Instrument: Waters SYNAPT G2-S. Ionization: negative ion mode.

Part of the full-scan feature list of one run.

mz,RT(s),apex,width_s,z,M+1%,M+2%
225.113,181,6.7e2,10,-,-,-
137.097,181,3.9e2,9,-,-,-
637.107,181,2.9e2,4,-,-,-
255.064,182,1.9e3,4,-,-,-
301.061,182,1.6e3,4,-,-,-
427.198,182,1.2e3,5,-,-,-
196.061,182,8.6e2,4,-,-,-
299.151,182,8.1e2,4,-,-,-
193.085,182,7.9e2,5,-,-,-
413.145,182,7.8e2,11,-,-,-
125.097,182,4.4e2,15,-,-,-
245.093,183,3.0e3,3,-,-,-
136.040,183,1.2e3,3,-,-,-
296.113,183,1.1e3,4,-,-,-
174.956,183,3.6e2,10,-,-,-
296.009,183,3.3e2,9,-,-,-
280.974,183,2.7e2,6,-,-,-
477.109,183,2.6e2,12,-,-,-
215.129,184,2.5e3,8,1,16,-
617.150,184,1.2e3,4,-,-,-
187.098,184,7.7e2,12,-,-,-
721.293,185,3.6e3,4,-,-,-
387.107,185,2.8e3,6,-,-,-
305.160,185,2.3e3,4,-,-,-
737.258,185,2.1e3,4,-,-,-
397.151,185,1.9e3,6,-,-,-
173.118,185,1.5e3,4,-,-,-
331.140,185,1.3e3,6,-,-,-
469.100,185,1.2e3,4,-,-,-
318.138,185,1.2e3,7,-,-,-
129.092,185,1.1e3,4,-,-,-
743.274,185,1.0e3,4,-,-,-
414.212,185,8.8e2,3,-,-,-
449.077,185,6.5e2,4,-,-,-
295.130,185,6.5e2,8,-,-,-
753.226,185,4.9e2,6,-,-,-
216.123,185,4.6e2,6,-,-,-
169.124,185,3.4e2,6,-,-,-
491.078,185,2.9e2,4,-,-,-
346.098,186,2.1e3,8,1,18,10
